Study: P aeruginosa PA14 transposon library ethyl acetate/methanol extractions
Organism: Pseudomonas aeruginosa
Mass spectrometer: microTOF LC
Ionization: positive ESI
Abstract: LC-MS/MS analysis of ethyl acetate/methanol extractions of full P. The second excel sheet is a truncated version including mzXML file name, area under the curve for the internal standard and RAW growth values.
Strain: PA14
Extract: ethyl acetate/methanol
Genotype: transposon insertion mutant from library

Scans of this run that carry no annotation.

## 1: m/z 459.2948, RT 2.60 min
  364.232 -> 13
  361.200 -> 9
  360.193 -> 53
  264.148 -> 13
  263.145 -> 100
  251.140 -> 6
  197.132 -> 17
  169.138 -> 30
  126.057 -> 12
  70.070 -> 10

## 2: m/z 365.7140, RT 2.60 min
  245.168 -> 11
  244.169 -> 52
  226.161 -> 12
  217.139 -> 31
  195.079 -> 11
  167.086 -> 100
  147.118 -> 20
  130.090 -> 12
  120.085 -> 10
  84.083 -> 22

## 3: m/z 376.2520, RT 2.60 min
  342.185 -> 10
  323.189 -> 9
  298.162 -> 8
  274.090 -> 8
  229.160 -> 100
  217.135 -> 13
  183.146 -> 10
  167.086 -> 10
  120.086 -> 32
  70.068 -> 8

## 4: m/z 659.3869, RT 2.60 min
  345.190 -> 11
  344.188 -> 100
  298.165 -> 9
  245.132 -> 12
  229.125 -> 9
  227.106 -> 39
  217.135 -> 15
  199.115 -> 21
  169.104 -> 33
  120.084 -> 12

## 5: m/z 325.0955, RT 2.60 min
  275.220 -> 8
  224.026 -> 7
  211.092 -> 10
  192.050 -> 7
  190.036 -> 100
  180.049 -> 12
  172.048 -> 24
  163.027 -> 8
  146.033 -> 34
  128.060 -> 7

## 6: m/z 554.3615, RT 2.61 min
  552.288 -> 9
  439.204 -> 13
  360.202 -> 17
  327.207 -> 20
  326.211 -> 100
  263.139 -> 15
  230.159 -> 8
  229.158 -> 85
  213.118 -> 7
  211.150 -> 9

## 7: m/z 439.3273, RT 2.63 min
  326.212 -> 13
  324.233 -> 7
  229.159 -> 38
  212.151 -> 10
  211.149 -> 100
  184.157 -> 9
  183.153 -> 98
  116.076 -> 10
  86.101 -> 9
  70.069 -> 7

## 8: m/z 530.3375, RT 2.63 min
  383.232 -> 23
  286.181 -> 24
  245.134 -> 7
  230.163 -> 9
  229.160 -> 100
  217.139 -> 11
  183.156 -> 7
  155.087 -> 23
  127.092 -> 11
  120.087 -> 7

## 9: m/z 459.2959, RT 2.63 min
  361.201 -> 19
  360.198 -> 75
  346.215 -> 9
  264.150 -> 28
  263.144 -> 100
  229.166 -> 10
  198.131 -> 5
  197.135 -> 6
  170.140 -> 10
  169.137 -> 45

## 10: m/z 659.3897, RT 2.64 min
  491.256 -> 16
  345.190 -> 20
  344.187 -> 100
  316.171 -> 14
  229.124 -> 12
  227.108 -> 45
  217.136 -> 11
  199.114 -> 17
  169.101 -> 33
  141.106 -> 17

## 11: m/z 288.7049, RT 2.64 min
  251.156 -> 12
  224.161 -> 20
  223.160 -> 100
  179.139 -> 11
  178.138 -> 89
  111.082 -> 13
  110.075 -> 72
  107.065 -> 13
  86.098 -> 19
  85.066 -> 10

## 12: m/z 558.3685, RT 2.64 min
  361.196 -> 19
  360.197 -> 100
  264.147 -> 15
  263.146 -> 72
  229.159 -> 3
  211.146 -> 4
  199.149 -> 5
  195.119 -> 4
  171.153 -> 6
  70.068 -> 3

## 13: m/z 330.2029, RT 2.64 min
  298.159 -> 85
  270.165 -> 100
  245.133 -> 30
  217.137 -> 94
  199.115 -> 33
  183.117 -> 68
  169.102 -> 81
  141.109 -> 34
  120.086 -> 43
  84.047 -> 39

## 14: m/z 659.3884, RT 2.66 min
  491.253 -> 12
  345.190 -> 19
  344.187 -> 100
  316.170 -> 16
  298.159 -> 8
  229.124 -> 17
  227.108 -> 39
  199.112 -> 19
  169.102 -> 37
  141.107 -> 21

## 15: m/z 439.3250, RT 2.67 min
  326.211 -> 16
  324.230 -> 9
  229.160 -> 45
  212.153 -> 11
  211.150 -> 67
  184.158 -> 9
  183.153 -> 100
  116.075 -> 7
  86.101 -> 8
  70.071 -> 9

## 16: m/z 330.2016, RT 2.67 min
  298.156 -> 44
  271.168 -> 18
  270.168 -> 43
  245.133 -> 21
  217.137 -> 54
  199.125 -> 20
  169.102 -> 100
  152.102 -> 23
  141.104 -> 45
  120.086 -> 33

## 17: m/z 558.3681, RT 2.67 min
  362.200 -> 4
  361.197 -> 19
  360.197 -> 100
  264.148 -> 15
  263.143 -> 92
  199.150 -> 8
  195.113 -> 6
  171.153 -> 5
  167.117 -> 3
  70.070 -> 3

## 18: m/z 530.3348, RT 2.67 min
  383.230 -> 24
  302.153 -> 10
  286.179 -> 15
  274.162 -> 8
  245.132 -> 16
  230.162 -> 13
  229.159 -> 100
  217.141 -> 19
  155.085 -> 36
  127.090 -> 10

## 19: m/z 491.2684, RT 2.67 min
  376.172 -> 100
  328.168 -> 19
  263.142 -> 24
  245.132 -> 67
  230.106 -> 27
  229.109 -> 44
  217.141 -> 89
  201.114 -> 42
  181.096 -> 19
  120.084 -> 41

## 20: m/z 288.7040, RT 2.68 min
  251.151 -> 18
  224.155 -> 8
  223.160 -> 76
  183.150 -> 7
  179.139 -> 18
  178.141 -> 65
  116.074 -> 14
  111.078 -> 8
  110.075 -> 100
  70.068 -> 14

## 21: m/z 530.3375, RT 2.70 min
  383.234 -> 19
  286.185 -> 13
  284.141 -> 8
  245.134 -> 8
  230.165 -> 9
  229.159 -> 100
  217.137 -> 14
  183.156 -> 8
  155.086 -> 29
  127.093 -> 9

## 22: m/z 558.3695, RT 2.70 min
  362.199 -> 5
  361.198 -> 22
  360.198 -> 100
  264.145 -> 17
  263.145 -> 100
  213.129 -> 3
  199.145 -> 3
  171.153 -> 7
  167.114 -> 3
  70.068 -> 3

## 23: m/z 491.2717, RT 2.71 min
  377.183 -> 38
  376.177 -> 100
  263.141 -> 72
  245.136 -> 95
  229.105 -> 30
  217.141 -> 66
  201.114 -> 27
  181.103 -> 40
  120.088 -> 33
  104.057 -> 57

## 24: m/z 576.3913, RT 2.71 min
  327.216 -> 14
  326.213 -> 33
  252.150 -> 14
  251.156 -> 80
  224.162 -> 16
  223.160 -> 79
  211.148 -> 100
  183.156 -> 32
  178.140 -> 15
  110.077 -> 24

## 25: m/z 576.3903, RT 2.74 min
  461.290 -> 19
  326.215 -> 27
  251.155 -> 90
  234.127 -> 11
  229.159 -> 30
  223.163 -> 100
  211.150 -> 48
  183.155 -> 56
  178.140 -> 29
  110.076 -> 30

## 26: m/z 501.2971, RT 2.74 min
  387.216 -> 14
  337.233 -> 15
  252.146 -> 22
  245.134 -> 15
  231.121 -> 17
  230.118 -> 100
  217.138 -> 18
  213.091 -> 22
  184.083 -> 21
  155.085 -> 22

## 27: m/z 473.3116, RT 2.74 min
  342.208 -> 4
  295.131 -> 5
  245.135 -> 7
  230.165 -> 14
  229.161 -> 100
  217.140 -> 39
  183.155 -> 7
  136.088 -> 5
  121.096 -> 4
  120.091 -> 11

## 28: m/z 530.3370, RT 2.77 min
  383.234 -> 7
  302.154 -> 5
  286.184 -> 7
  245.136 -> 4
  230.162 -> 9
  229.160 -> 100
  217.140 -> 7
  155.086 -> 24
  127.091 -> 13
  120.086 -> 5

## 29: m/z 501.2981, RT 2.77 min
  337.229 -> 32
  261.129 -> 27
  252.141 -> 24
  233.135 -> 21
  230.118 -> 100
  229.105 -> 30
  213.092 -> 25
  183.155 -> 25
  155.088 -> 25
  136.081 -> 22

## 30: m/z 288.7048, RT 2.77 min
  251.157 -> 27
  224.171 -> 13
  223.161 -> 62
  206.138 -> 10
  179.139 -> 10
  178.138 -> 78
  161.109 -> 7
  138.065 -> 9
  116.074 -> 17
  110.076 -> 100

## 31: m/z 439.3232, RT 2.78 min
  327.214 -> 19
  326.211 -> 70
  230.159 -> 13
  229.160 -> 100
  211.146 -> 33
  183.153 -> 42
  126.056 -> 11
  98.064 -> 10
  86.104 -> 11
  70.068 -> 17

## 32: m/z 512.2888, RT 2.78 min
  373.203 -> 29
  359.208 -> 60
  261.129 -> 45
  245.141 -> 28
  230.119 -> 71
  217.139 -> 85
  147.048 -> 36
  136.081 -> 100
  120.086 -> 47
  70.070 -> 79

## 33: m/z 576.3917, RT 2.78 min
  461.292 -> 18
  327.217 -> 20
  326.213 -> 37
  251.157 -> 83
  229.156 -> 26
  223.162 -> 100
  211.150 -> 89
  183.155 -> 49
  178.145 -> 19
  110.076 -> 30

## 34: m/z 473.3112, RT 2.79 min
  361.165 -> 11
  285.197 -> 12
  251.155 -> 18
  245.130 -> 12
  230.155 -> 20
  229.161 -> 100
  217.133 -> 37
  215.148 -> 18
  183.156 -> 17
  70.073 -> 10

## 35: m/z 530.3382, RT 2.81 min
  302.153 -> 4
  284.146 -> 5
  230.162 -> 8
  229.160 -> 100
  217.137 -> 3
  183.154 -> 2
  155.086 -> 20
  127.092 -> 13
  120.086 -> 3
  70.069 -> 3

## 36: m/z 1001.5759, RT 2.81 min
  594.327 -> 24
  366.220 -> 20
  365.221 -> 61
  337.227 -> 100
  261.127 -> 23
  252.140 -> 23
  233.129 -> 17
  230.118 -> 49
  229.161 -> 12
  183.153 -> 14

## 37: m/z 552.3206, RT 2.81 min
  440.206 -> 26
  439.202 -> 100
  408.188 -> 9
  342.147 -> 14
  297.131 -> 11
  229.161 -> 36
  211.153 -> 21
  195.084 -> 11
  183.151 -> 9
  136.080 -> 16

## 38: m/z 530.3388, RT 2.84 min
  302.154 -> 4
  284.144 -> 5
  274.157 -> 2
  230.163 -> 10
  229.160 -> 100
  183.148 -> 2
  156.087 -> 3
  155.086 -> 24
  127.091 -> 16
  120.085 -> 4

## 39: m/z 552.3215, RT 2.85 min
  439.195 -> 72
  367.143 -> 14
  342.144 -> 22
  324.223 -> 19
  324.130 -> 20
  230.161 -> 19
  229.159 -> 100
  211.150 -> 30
  183.154 -> 27
  86.104 -> 14

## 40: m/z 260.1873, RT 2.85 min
  242.161 -> 18
  198.099 -> 20
  176.068 -> 17
  175.065 -> 100
  174.086 -> 16
  173.080 -> 16
  160.074 -> 22
  155.089 -> 16
  146.061 -> 24
  104.052 -> 16

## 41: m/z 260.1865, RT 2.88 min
  220.112 -> 20
  200.078 -> 20
  188.065 -> 20
  186.095 -> 35
  177.079 -> 28
  175.068 -> 100
  173.087 -> 21
  172.077 -> 29
  159.072 -> 38
  144.053 -> 20

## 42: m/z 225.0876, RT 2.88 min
  207.058 -> 31
  197.078 -> 5
  181.081 -> 7
  180.062 -> 20
  179.066 -> 100
  154.059 -> 5
  153.048 -> 6
  152.054 -> 9
  130.047 -> 4
  126.048 -> 4

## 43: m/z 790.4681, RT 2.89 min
  505.241 -> 11
  384.237 -> 30
  383.229 -> 100
  337.226 -> 9
  286.179 -> 40
  270.159 -> 9
  261.126 -> 18
  252.143 -> 9
  229.161 -> 54
  137.086 -> 14

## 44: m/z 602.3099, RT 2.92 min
  360.192 -> 31
  340.136 -> 43
  263.157 -> 11
  257.097 -> 14
  246.138 -> 13
  245.130 -> 38
  217.138 -> 100
  167.088 -> 22
  116.073 -> 12
  70.071 -> 10

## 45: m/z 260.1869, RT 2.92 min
  188.074 -> 86
  186.089 -> 49
  175.071 -> 100
  162.057 -> 27
  160.081 -> 32
  159.070 -> 95
  158.065 -> 32
  147.073 -> 38
  146.083 -> 27
  120.088 -> 46

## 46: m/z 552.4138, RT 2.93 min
  502.328 -> 9
  324.235 -> 8
  272.118 -> 8
  266.159 -> 8
  263.142 -> 8
  234.097 -> 7
  230.120 -> 15
  229.160 -> 100
  211.147 -> 42
  183.155 -> 27

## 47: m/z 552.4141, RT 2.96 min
  439.300 -> 5
  324.238 -> 15
  308.206 -> 5
  230.164 -> 10
  229.158 -> 100
  212.157 -> 6
  211.149 -> 50
  184.148 -> 5
  183.156 -> 32
  86.098 -> 11

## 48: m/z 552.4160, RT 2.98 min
  342.236 -> 5
  324.227 -> 4
  230.163 -> 6
  229.160 -> 100
  212.153 -> 6
  211.148 -> 33
  184.157 -> 4
  183.155 -> 20
  86.102 -> 3
  70.069 -> 4

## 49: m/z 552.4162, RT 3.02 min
  342.242 -> 4
  324.227 -> 7
  306.223 -> 5
  230.162 -> 7
  229.160 -> 100
  212.153 -> 12
  211.148 -> 55
  184.150 -> 5
  183.154 -> 17
  126.062 -> 5

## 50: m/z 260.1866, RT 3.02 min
  189.083 -> 19
  188.074 -> 35
  186.090 -> 20
  176.073 -> 14
  175.065 -> 100
  172.085 -> 17
  162.055 -> 20
  159.072 -> 23
  147.075 -> 29
  146.068 -> 15

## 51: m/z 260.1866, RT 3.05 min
  242.159 -> 14
  198.100 -> 11
  188.075 -> 22
  175.067 -> 100
  172.080 -> 10
  159.071 -> 37
  158.059 -> 12
  148.074 -> 13
  147.066 -> 15
  146.065 -> 12

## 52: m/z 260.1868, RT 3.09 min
  258.144 -> 11
  242.163 -> 20
  188.077 -> 17
  186.087 -> 23
  176.064 -> 9
  175.067 -> 100
  172.076 -> 23
  162.061 -> 10
  159.072 -> 42
  147.071 -> 11

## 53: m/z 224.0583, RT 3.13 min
  208.060 -> 9
  207.060 -> 27
  197.076 -> 7
  180.066 -> 11
  179.065 -> 100
  178.037 -> 15
  153.046 -> 8
  152.047 -> 14
  145.957 -> 7
  92.053 -> 5

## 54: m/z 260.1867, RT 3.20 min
  188.080 -> 29
  186.089 -> 21
  175.068 -> 100
  172.081 -> 28
  162.059 -> 30
  160.075 -> 30
  159.070 -> 74
  158.063 -> 16
  147.072 -> 13
  146.064 -> 25

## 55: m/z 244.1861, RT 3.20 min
  187.096 -> 17
  184.083 -> 31
  177.102 -> 13
  175.063 -> 15
  172.082 -> 14
  167.093 -> 12
  160.076 -> 33
  159.071 -> 100
  154.075 -> 19
  146.064 -> 16

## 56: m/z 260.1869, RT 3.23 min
  188.075 -> 31
  186.089 -> 29
  175.067 -> 100
  173.087 -> 10
  172.078 -> 12
  162.060 -> 17
  160.077 -> 15
  159.070 -> 63
  147.069 -> 42
  146.063 -> 19

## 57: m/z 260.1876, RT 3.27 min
  188.077 -> 20
  187.098 -> 15
  186.090 -> 38
  176.073 -> 28
  175.065 -> 100
  172.080 -> 10
  162.059 -> 11
  159.071 -> 61
  147.070 -> 29
  130.066 -> 11

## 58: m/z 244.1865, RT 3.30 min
  224.114 -> 13
  185.089 -> 19
  184.079 -> 17
  175.069 -> 12
  172.081 -> 25
  170.065 -> 9
  160.075 -> 20
  159.069 -> 100
  146.111 -> 14
  120.081 -> 9

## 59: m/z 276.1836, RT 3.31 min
  274.181 -> 21
  259.157 -> 14
  258.153 -> 100
  202.085 -> 13
  191.075 -> 17
  184.085 -> 23
  176.066 -> 29
  175.065 -> 62
  174.061 -> 12
  146.064 -> 26

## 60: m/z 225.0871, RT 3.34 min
  208.062 -> 7
  207.061 -> 35
  197.075 -> 5
  180.067 -> 15
  179.066 -> 100
  171.064 -> 4
  170.063 -> 3
  153.052 -> 7
  152.055 -> 8
  128.051 -> 1

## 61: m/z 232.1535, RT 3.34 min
  188.081 -> 11
  187.102 -> 15
  186.093 -> 49
  175.065 -> 30
  172.081 -> 34
  162.061 -> 13
  160.081 -> 15
  159.072 -> 100
  158.062 -> 25
  144.051 -> 11

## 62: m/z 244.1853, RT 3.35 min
  242.161 -> 18
  184.091 -> 14
  173.101 -> 13
  172.079 -> 40
  168.084 -> 16
  162.065 -> 19
  159.071 -> 100
  158.065 -> 19
  132.087 -> 13
  125.077 -> 15

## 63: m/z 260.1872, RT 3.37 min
  258.153 -> 10
  188.076 -> 20
  186.090 -> 25
  176.070 -> 12
  175.066 -> 100
  172.079 -> 15
  162.059 -> 17
  159.071 -> 39
  147.070 -> 11
  146.067 -> 12

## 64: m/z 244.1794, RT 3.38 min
  242.163 -> 19
  198.097 -> 19
  185.090 -> 14
  184.076 -> 24
  175.066 -> 23
  172.078 -> 34
  162.057 -> 14
  160.081 -> 35
  159.071 -> 100
  158.066 -> 46

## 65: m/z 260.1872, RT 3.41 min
  188.074 -> 12
  186.092 -> 21
  176.073 -> 16
  175.066 -> 100
  172.080 -> 11
  162.057 -> 18
  159.073 -> 45
  158.064 -> 13
  147.072 -> 25
  146.063 -> 14

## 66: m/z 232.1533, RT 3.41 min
  211.090 -> 6
  188.079 -> 12
  176.068 -> 12
  175.068 -> 100
  174.074 -> 9
  162.056 -> 7
  160.074 -> 7
  159.069 -> 9
  147.069 -> 24
  146.059 -> 23

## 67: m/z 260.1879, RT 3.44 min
  188.074 -> 28
  186.096 -> 22
  176.071 -> 24
  175.067 -> 100
  172.081 -> 17
  162.060 -> 37
  160.073 -> 20
  159.071 -> 62
  158.064 -> 15
  147.070 -> 20

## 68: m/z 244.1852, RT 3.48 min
  242.158 -> 25
  188.082 -> 19
  186.093 -> 49
  185.091 -> 12
  184.080 -> 47
  175.077 -> 13
  174.059 -> 23
  172.084 -> 39
  159.072 -> 100
  97.048 -> 12

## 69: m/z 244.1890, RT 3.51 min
  242.158 -> 19
  200.105 -> 19
  184.076 -> 48
  175.069 -> 48
  174.055 -> 22
  173.085 -> 14
  172.080 -> 34
  167.077 -> 13
  159.071 -> 100
  130.078 -> 15

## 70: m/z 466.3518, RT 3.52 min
  413.296 -> 28
  412.285 -> 100
  338.262 -> 35
  337.256 -> 82
  319.250 -> 44
  241.197 -> 28
  213.171 -> 79
  209.136 -> 32
  199.152 -> 31
  158.088 -> 51

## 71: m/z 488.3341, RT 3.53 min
  470.298 -> 77
  458.237 -> 49
  431.274 -> 41
  413.268 -> 100
  308.037 -> 44
  261.175 -> 79
  252.133 -> 43
  199.132 -> 44
  123.081 -> 48
  116.077 -> 56

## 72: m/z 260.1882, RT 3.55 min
  188.074 -> 10
  186.092 -> 17
  176.071 -> 11
  175.066 -> 100
  172.078 -> 13
  162.059 -> 13
  159.072 -> 43
  158.064 -> 8
  147.072 -> 17
  146.065 -> 18

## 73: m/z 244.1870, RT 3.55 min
  242.158 -> 31
  184.076 -> 12
  176.068 -> 13
  175.066 -> 71
  172.076 -> 20
  168.086 -> 15
  160.078 -> 39
  159.071 -> 100
  146.066 -> 13
  145.080 -> 11

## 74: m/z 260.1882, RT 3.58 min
  200.111 -> 11
  188.076 -> 16
  186.093 -> 32
  176.074 -> 15
  175.067 -> 100
  162.059 -> 14
  160.076 -> 10
  159.071 -> 56
  147.074 -> 18
  146.064 -> 25

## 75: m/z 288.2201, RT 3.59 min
  286.183 -> 84
  270.191 -> 100
  211.108 -> 23
  198.092 -> 83
  175.066 -> 62
  174.066 -> 21
  172.074 -> 34
  162.058 -> 23
  159.072 -> 61
  146.066 -> 21

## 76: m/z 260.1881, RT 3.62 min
  188.073 -> 18
  186.094 -> 25
  176.070 -> 21
  175.066 -> 100
  172.080 -> 16
  162.056 -> 11
  159.072 -> 50
  158.065 -> 12
  147.070 -> 16
  146.065 -> 22

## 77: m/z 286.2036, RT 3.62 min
  270.187 -> 100
  199.101 -> 15
  198.093 -> 51
  184.078 -> 43
  183.074 -> 26
  175.066 -> 35
  172.083 -> 39
  159.075 -> 53
  158.062 -> 26
  145.059 -> 16

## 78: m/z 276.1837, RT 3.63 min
  274.187 -> 100
  248.170 -> 9
  202.093 -> 11
  188.076 -> 14
  176.072 -> 17
  175.066 -> 48
  174.061 -> 9
  159.067 -> 9
  147.070 -> 9
  146.059 -> 9

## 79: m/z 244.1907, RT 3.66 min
  242.157 -> 27
  198.090 -> 6
  186.064 -> 11
  185.083 -> 14
  184.081 -> 24
  173.082 -> 9
  172.079 -> 38
  160.078 -> 16
  159.071 -> 100
  147.075 -> 6

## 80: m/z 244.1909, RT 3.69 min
  242.159 -> 14
  198.097 -> 9
  186.095 -> 9
  184.080 -> 19
  175.068 -> 9
  173.085 -> 10
  172.079 -> 41
  168.085 -> 8
  160.078 -> 10
  159.072 -> 100

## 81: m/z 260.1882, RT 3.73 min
  188.078 -> 20
  186.094 -> 46
  176.071 -> 18
  175.068 -> 100
  172.080 -> 25
  162.060 -> 35
  160.075 -> 14
  159.072 -> 96
  158.067 -> 15
  147.073 -> 14

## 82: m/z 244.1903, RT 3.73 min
  242.159 -> 26
  186.094 -> 15
  185.088 -> 15
  184.079 -> 29
  175.068 -> 11
  173.083 -> 10
  172.078 -> 49
  160.075 -> 15
  159.073 -> 100
  130.073 -> 5

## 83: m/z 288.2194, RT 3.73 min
  286.184 -> 50
  271.194 -> 31
  270.191 -> 100
  198.095 -> 27
  185.082 -> 7
  184.079 -> 15
  175.066 -> 23
  172.078 -> 18
  160.076 -> 16
  159.071 -> 68

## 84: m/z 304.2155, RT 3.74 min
  302.182 -> 23
  286.185 -> 100
  189.077 -> 12
  186.051 -> 9
  184.078 -> 18
  176.068 -> 13
  175.065 -> 26
  159.072 -> 12
  158.065 -> 16
  116.050 -> 13

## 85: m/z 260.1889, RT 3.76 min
  188.075 -> 26
  186.095 -> 60
  176.072 -> 18
  175.068 -> 100
  172.079 -> 37
  162.061 -> 24
  159.071 -> 100
  158.063 -> 25
  147.073 -> 19
  146.065 -> 19

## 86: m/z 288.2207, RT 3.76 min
  286.187 -> 21
  271.194 -> 23
  270.191 -> 100
  199.099 -> 12
  198.097 -> 18
  184.081 -> 20
  175.066 -> 12
  172.079 -> 17
  160.077 -> 13
  159.071 -> 55

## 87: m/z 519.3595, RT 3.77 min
  320.193 -> 3
  309.067 -> 3
  262.179 -> 7
  261.175 -> 15
  260.169 -> 100
  258.154 -> 15
  244.181 -> 4
  213.133 -> 3
  162.056 -> 3
  159.076 -> 3

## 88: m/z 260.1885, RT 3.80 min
  258.155 -> 16
  188.075 -> 23
  186.094 -> 37
  175.067 -> 100
  172.079 -> 29
  162.059 -> 25
  159.071 -> 98
  158.064 -> 18
  147.071 -> 18
  146.064 -> 20

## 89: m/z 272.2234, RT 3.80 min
  270.190 -> 98
  198.096 -> 8
  186.093 -> 24
  185.087 -> 44
  184.079 -> 64
  175.063 -> 9
  173.088 -> 9
  172.080 -> 55
  160.078 -> 12
  159.072 -> 100

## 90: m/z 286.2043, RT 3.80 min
  270.186 -> 32
  202.092 -> 62
  198.097 -> 75
  188.075 -> 43
  185.087 -> 33
  184.076 -> 39
  183.073 -> 30
  175.066 -> 98
  159.072 -> 100
  158.062 -> 39

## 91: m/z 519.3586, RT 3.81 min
  370.049 -> 4
  298.139 -> 3
  261.174 -> 18
  260.168 -> 100
  259.156 -> 11
  258.152 -> 53
  198.088 -> 6
  159.074 -> 8
  132.054 -> 3
  115.049 -> 3

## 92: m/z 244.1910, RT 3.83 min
  242.158 -> 51
  198.097 -> 6
  186.088 -> 13
  185.086 -> 41
  184.080 -> 59
  173.084 -> 12
  172.080 -> 38
  168.086 -> 9
  160.077 -> 13
  159.072 -> 100

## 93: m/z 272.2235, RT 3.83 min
  270.192 -> 100
  198.096 -> 9
  186.088 -> 7
  185.086 -> 41
  184.080 -> 77
  175.067 -> 9
  173.082 -> 19
  172.080 -> 49
  160.079 -> 12
  159.072 -> 93

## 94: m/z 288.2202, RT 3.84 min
  286.183 -> 100
  270.195 -> 21
  199.098 -> 17
  198.096 -> 52
  186.087 -> 33
  184.079 -> 27
  175.068 -> 62
  172.080 -> 37
  162.059 -> 19
  159.071 -> 80

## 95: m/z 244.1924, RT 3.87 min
  242.160 -> 2
  184.081 -> 2
  177.043 -> 1
  173.085 -> 5
  172.081 -> 42
  160.077 -> 11
  159.073 -> 100
  158.067 -> 2
  146.063 -> 3
  130.071 -> 5

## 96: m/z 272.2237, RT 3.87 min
  270.188 -> 100
  198.096 -> 16
  186.097 -> 18
  185.086 -> 41
  184.078 -> 49
  175.065 -> 7
  173.087 -> 6
  172.078 -> 24
  160.076 -> 19
  159.072 -> 61

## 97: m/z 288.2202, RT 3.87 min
  286.185 -> 87
  198.095 -> 39
  184.079 -> 29
  176.070 -> 35
  175.068 -> 60
  172.080 -> 27
  162.059 -> 50
  160.077 -> 27
  159.072 -> 100
  146.061 -> 26

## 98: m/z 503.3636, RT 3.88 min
  462.779 -> 5
  401.161 -> 3
  261.175 -> 6
  260.170 -> 24
  245.179 -> 12
  244.172 -> 100
  242.159 -> 5
  135.122 -> 5
  111.085 -> 4
  70.068 -> 4

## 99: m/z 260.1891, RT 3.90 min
  188.074 -> 26
  186.095 -> 26
  176.070 -> 20
  175.067 -> 100
  172.080 -> 20
  162.059 -> 16
  159.071 -> 60
  158.064 -> 13
  147.072 -> 25
  146.065 -> 17

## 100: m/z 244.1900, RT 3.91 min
  186.057 -> 10
  185.083 -> 9
  184.081 -> 19
  176.068 -> 6
  175.063 -> 7
  173.087 -> 17
  172.080 -> 37
  160.074 -> 7
  159.071 -> 100
  158.067 -> 5
